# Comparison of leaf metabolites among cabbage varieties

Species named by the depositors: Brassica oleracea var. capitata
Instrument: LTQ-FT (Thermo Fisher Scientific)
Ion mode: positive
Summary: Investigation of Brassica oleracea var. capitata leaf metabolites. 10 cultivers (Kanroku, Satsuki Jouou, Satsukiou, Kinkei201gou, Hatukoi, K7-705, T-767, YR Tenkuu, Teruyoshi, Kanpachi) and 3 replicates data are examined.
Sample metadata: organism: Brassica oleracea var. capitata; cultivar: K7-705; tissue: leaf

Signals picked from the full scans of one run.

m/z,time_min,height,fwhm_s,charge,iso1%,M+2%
308.997,0.21,1.6e4,13,-,-,-
541.283,0.25,5.4e4,9,-,-,-
641.272,0.25,5.1e4,11,-,-,-
834.411,0.25,4.5e4,10,2,80,-
1114.556,0.25,3.8e4,13,2,130,-
311.998,0.25,3.6e4,9,-,-,-
269.948,0.25,3.4e4,12,-,-,-
309.986,0.25,3.2e4,7,-,-,-
570.326,0.25,3.1e4,22,2,65,-
313.992,0.25,3.0e4,13,-,-,-
657.267,0.25,2.7e4,13,-,-,-
811.876,0.25,2.0e4,13,-,-,-
310.999,0.25,1.8e4,13,-,-,-
818.899,0.25,1.7e4,13,-,-,-
818.875,0.25,1.4e4,11,-,-,-
1102.559,0.25,9.1e3,15,-,-,-
309.980,0.25,8.6e3,16,-,-,-
1360.767,0.27,5.6e4,11,2,169,-
1119.728,0.27,4.7e4,13,-,-,-
534.938,0.27,3.1e4,11,-,-,-
579.272,0.27,2.4e4,11,-,-,-
1080.559,0.27,2.3e4,11,3,113,-
608.275,0.27,2.0e4,13,-,-,-
826.411,0.27,1.4e4,22,-,-,-
1102.777,0.27,1.2e4,16,-,-,-
829.391,0.27,1.2e4,19,-,-,-
810.979,0.27,1.1e4,17,-,-,-
312.998,0.30,4.3e4,15,-,-,-
818.437,0.30,8.9e3,22,-,-,-
1220.568,0.30,8.7e3,22,-,-,-
1360.712,0.30,8.7e3,13,2,180,-
811.401,0.33,5.6e4,20,-,-,-
818.396,0.33,1.3e4,13,-,-,-
265.949,0.33,8.7e3,24,-,-,-
236.184,0.35,5.8e4,12,-,-,-
235.173,0.35,8.2e3,19,-,-,-
821.892,0.43,1.1e4,12,-,-,-
236.184,0.50,4.3e4,9,-,-,-
265.954,0.60,4.1e4,10,1,22,-
377.041,0.60,2.0e4,20,-,-,-
811.440,0.63,3.2e4,9,-,-,-
609.229,0.63,2.1e4,12,-,-,-
812.403,0.63,1.0e4,18,-,-,-
310.003,0.65,3.8e4,13,-,-,-
810.340,0.69,5.0e4,10,2,91,-
1115.557,0.69,3.8e4,9,-,-,-
269.948,0.69,3.2e4,13,-,-,-
311.988,0.69,3.0e4,15,-,-,-
570.326,0.69,3.0e4,19,-,-,-
307.989,0.69,3.0e4,12,-,-,-
1080.555,0.69,2.4e4,13,-,-,-
608.275,0.69,2.2e4,10,-,-,-
313.992,0.69,2.1e4,10,-,-,-
819.917,0.69,2.1e4,10,-,-,-
1362.766,0.69,2.0e4,20,-,-,-
309.986,0.69,1.8e4,9,-,-,-
818.870,0.69,1.8e4,13,-,-,-
1101.768,0.69,1.8e4,12,1,87,-
810.326,0.69,1.7e4,12,-,-,-
611.264,0.69,1.5e4,13,-,-,-
1101.559,0.69,1.4e4,13,-,-,-
829.893,0.69,1.4e4,9,-,-,-
642.275,0.69,1.2e4,9,-,-,-
1123.800,0.69,1.2e4,10,-,-,-
1279.556,0.69,1.0e4,12,-,-,-
235.182,0.77,5.8e4,12,-,-,-
235.176,0.77,5.0e4,15,1,18,-
1101.618,0.77,3.1e4,6,-,-,-
534.937,0.77,3.0e4,19,-,-,-
376.034,0.77,2.7e4,12,-,-,-
818.899,0.77,2.5e4,13,-,-,-
640.287,0.77,2.4e4,16,-,-,-
570.827,0.77,2.3e4,19,-,-,-
265.952,0.77,2.0e4,10,-,-,-
1080.220,0.77,1.9e4,15,-,-,-
1495.731,0.77,1.8e4,21,-,-,-
1118.650,0.77,1.3e4,6,-,-,-
1103.619,0.77,1.1e4,13,-,-,-
834.390,0.77,9.9e3,6,-,-,-
809.733,0.77,8.1e3,13,-,-,-
626.346,0.85,1.6e4,13,-,-,-
810.804,0.85,9.3e3,13,-,-,-
1360.766,0.87,4.8e4,7,-,-,-
1114.556,0.87,4.6e4,7,2,114,-
1362.270,0.87,4.3e4,7,-,-,-
312.998,0.87,4.2e4,7,-,-,-
641.272,0.87,4.2e4,7,-,-,-
1101.633,0.87,3.8e4,7,-,-,-
834.411,0.87,3.4e4,7,2,92,-
657.267,0.87,2.3e4,7,-,-,-
579.271,0.87,2.1e4,24,-,-,-
1220.569,0.87,1.2e4,9,-,-,-
829.892,0.87,1.2e4,7,-,-,-
381.036,0.87,1.1e4,9,-,-,-
497.747,0.87,1.0e4,9,-,-,-
1217.468,0.87,1.0e4,13,-,-,-
1218.522,0.87,9.4e3,6,-,-,-
625.255,0.87,9.0e3,7,-,-,-
843.457,0.92,8.0e3,30,-,-,-
235.179,1.05,4.6e4,6,1,9,-
311.992,1.05,2.5e4,12,-,-,-
818.869,1.05,9.7e3,15,-,-,-
829.390,1.05,9.4e3,9,-,-,-
1360.762,1.07,3.4e4,10,-,-,-
541.281,1.07,2.7e4,6,-,-,-
269.948,1.07,1.8e4,16,-,-,-
818.397,1.07,1.2e4,15,-,-,-
1115.528,1.07,1.1e4,12,-,-,-
812.405,1.07,7.8e3,13,-,-,-
609.238,1.10,5.5e4,8,1,17,-
312.998,1.10,3.0e4,10,-,-,-
1362.266,1.10,2.8e4,10,-,-,-
380.032,1.10,2.7e4,16,-,-,-
641.271,1.10,2.5e4,10,-,-,-
819.417,1.10,2.5e4,10,2,53,-
811.900,1.10,1.7e4,7,-,-,-
609.230,1.10,1.6e4,15,-,-,-
811.879,1.10,1.4e4,10,-,-,-
309.986,1.10,1.3e4,10,-,-,-
810.454,1.14,4.1e4,10,2,63,-
834.410,1.14,2.4e4,10,2,62,-
1080.555,1.14,1.7e4,16,-,-,-
1101.558,1.14,1.1e4,12,-,-,-
1217.517,1.14,1.1e4,9,-,-,-
626.346,1.14,1.0e4,9,-,-,-
378.029,1.19,8.3e3,13,-,-,-
540.947,1.24,4.5e4,6,-,-,-
312.998,1.24,3.3e4,6,-,-,-
311.005,1.24,9.8e3,20,-,-,-
641.272,1.45,5.2e4,6,1,27,-
1114.556,1.45,5.1e4,6,1,63,-
541.280,1.45,4.4e4,9,-,-,-
570.827,1.45,3.0e4,7,-,-,-
608.275,1.45,1.7e4,7,-,-,-
1116.061,1.45,1.6e4,7,-,-,-
626.345,1.45,1.3e4,19,-,-,-
810.826,1.45,1.3e4,12,-,-,-
812.403,1.45,9.2e3,6,-,-,-
1124.540,1.45,9.1e3,4,-,-,-
1124.758,1.45,8.4e3,35,-,-,-
1360.768,1.47,5.5e4,6,2,169,-
534.937,1.47,3.3e4,13,-,-,-
834.411,1.47,2.9e4,6,2,131,-
269.948,1.47,2.5e4,6,-,-,-
570.327,1.47,2.3e4,4,-,-,-
309.986,1.47,2.3e4,6,-,-,-
657.267,1.47,2.1e4,7,-,-,-
579.271,1.47,1.9e4,7,-,-,-
1080.557,1.47,1.6e4,7,3,109,-
1120.732,1.47,1.6e4,7,-,-,-
829.391,1.47,1.3e4,6,-,-,-
611.301,1.47,1.0e4,7,-,-,-
1123.057,1.47,1.0e4,13,-,-,-
1253.540,1.47,9.5e3,6,-,-,-
645.265,1.47,7.9e3,13,-,-,-
235.176,1.59,5.7e4,7,-,-,-
1114.553,1.59,5.6e4,7,2,113,-
311.992,1.59,5.1e4,7,-,-,-
310.003,1.59,4.0e4,7,-,-,-
834.910,1.59,3.4e4,7,2,62,-
311.988,1.59,3.0e4,7,-,-,-
610.306,1.59,2.9e4,7,-,-,-
811.901,1.59,2.7e4,7,-,-,-
1102.622,1.59,2.2e4,6,-,-,-
1495.745,1.59,2.0e4,9,-,-,-
818.369,1.59,2.0e4,11,-,-,-
376.033,1.59,1.9e4,11,-,-,-
1101.768,1.59,1.8e4,7,-,-,-
376.028,1.59,1.8e4,7,-,-,-
308.977,1.59,1.7e4,7,-,-,-
1118.651,1.59,1.6e4,7,-,-,-
265.949,1.59,1.5e4,9,-,-,-
267.953,1.59,1.4e4,12,-,-,-
312.000,1.59,1.4e4,7,-,-,-
1336.876,1.59,1.3e4,22,-,-,-
1125.731,1.59,1.2e4,15,-,-,-
236.176,1.59,1.2e4,9,-,-,-
843.456,1.59,1.1e4,51,-,-,-
378.025,1.59,1.1e4,15,-,-,-
1361.832,1.59,8.1e3,7,-,-,-
1360.764,1.82,4.3e4,7,2,216,-
380.032,1.82,4.0e4,12,1,17,-
641.272,1.82,3.8e4,7,-,-,-
834.410,1.82,3.1e4,9,2,106,-
269.948,1.82,2.9e4,9,-,-,-
1114.555,1.82,2.7e4,14,2,154,-
309.986,1.82,2.4e4,7,-,-,-
579.271,1.82,2.2e4,9,-,-,-
657.267,1.82,2.0e4,7,-,-,-
829.392,1.82,1.9e4,12,-,-,-
1116.061,1.82,1.5e4,7,-,-,-
640.288,1.82,1.4e4,9,-,-,-
308.977,1.82,1.3e4,9,-,-,-
626.346,1.82,1.2e4,7,-,-,-
1361.214,1.82,1.2e4,14,2,89,-
1126.549,1.82,8.3e3,14,-,-,-
610.319,1.82,8.3e3,17,-,-,-
306.980,1.82,7.9e3,14,-,-,-
1218.520,1.82,7.8e3,14,-,-,-
570.326,1.85,2.4e4,9,2,92,-
